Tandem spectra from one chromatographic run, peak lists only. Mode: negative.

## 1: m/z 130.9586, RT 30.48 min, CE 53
           peak             m/z  norm. int. (%)
-----------------------------------------------
              1         86.9408             100
              2        109.3255              74
              3         92.5394              74
              4         91.9922              68
              5         69.8144              66
              6        107.5522              65
              7         74.3952              60
              8         51.4196              58

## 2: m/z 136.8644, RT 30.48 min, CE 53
           peak             m/z  norm. int. (%)
-----------------------------------------------
              1        136.8642             100
              2         65.9986              64
              3         79.9578              30
              4         86.9161              29
              5         65.0148              27
              6         54.0112              21

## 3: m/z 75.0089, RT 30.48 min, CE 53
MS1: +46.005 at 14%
           peak             m/z  norm. int. (%)
-----------------------------------------------
              1         75.0094             100
              2         65.6967              32
              3         55.7673              30

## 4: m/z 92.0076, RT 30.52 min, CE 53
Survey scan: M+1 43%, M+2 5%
           peak             m/z  norm. int. (%)
-----------------------------------------------
              1         75.5019             100
              2         57.5559              96
              3         54.5785              84
              4         51.8237              80

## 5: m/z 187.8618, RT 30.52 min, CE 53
           peak             m/z  norm. int. (%)
-----------------------------------------------
              1         61.9883             100
              2        141.8693              64
              3        159.8801              42
              4        187.8624               7
              5        162.9388               4
              6         52.9786               3

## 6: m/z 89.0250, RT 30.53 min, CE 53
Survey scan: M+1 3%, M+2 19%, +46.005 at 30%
           peak             m/z  norm. int. (%)
-----------------------------------------------
              1         89.0251             100
              2         70.9633              10
              3         72.3253               9
              4         52.8959               9
              5         77.3481               9
              6         65.8630               9
              7         59.8102               9
              8         57.1437               8

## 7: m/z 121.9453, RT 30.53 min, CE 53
           peak             m/z  norm. int. (%)
-----------------------------------------------
              1         61.9884             100
              2         91.9926               3
              3         63.9926               3
              4         62.9179               2
              5        108.8919               2
              6         54.9936               2

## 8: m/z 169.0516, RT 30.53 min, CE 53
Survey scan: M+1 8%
           peak             m/z  norm. int. (%)
-----------------------------------------------
              1         91.9905             100
              2         83.0143              95
              3         85.0297              68
              4         64.8871              48
              5         83.0512              47

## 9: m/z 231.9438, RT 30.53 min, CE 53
           peak             m/z  norm. int. (%)
-----------------------------------------------
              1         61.9883             100
              2         99.9272              17
              3        115.9224               7
              4        111.1082               6
              5        115.9408               6

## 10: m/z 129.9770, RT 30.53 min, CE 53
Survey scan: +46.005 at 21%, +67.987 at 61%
           peak             m/z  norm. int. (%)
-----------------------------------------------
              1         61.9883             100
              2         60.0171              10
              3         50.8691               8
              4         51.6830               8

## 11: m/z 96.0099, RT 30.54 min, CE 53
           peak             m/z  norm. int. (%)
-----------------------------------------------
              1         68.0143             100
              2         50.0034              43
              3         96.0100              37
              4         76.9520              12
              5         66.9950              11

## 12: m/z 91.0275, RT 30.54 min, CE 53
           peak             m/z  norm. int. (%)
-----------------------------------------------
              1         77.3214             100
              2         54.9735              96
              3         53.2364              94
              4         51.6155              94
              5         51.1393              90
              6         61.2074              82

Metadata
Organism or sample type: Mus musculus
Acquired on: Thermo Q Exactive Orbitrap
Run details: dose: 3 µg per mouse; material: duodenum intestinal content; time: 4 h after injection; treatment: intracerebroventricular leptin; treatment group: Leptin; chromatography: HILIC; Merck SeQuant ZIC-HILIC (150 x 2.1 mm, 5 µm)
Title: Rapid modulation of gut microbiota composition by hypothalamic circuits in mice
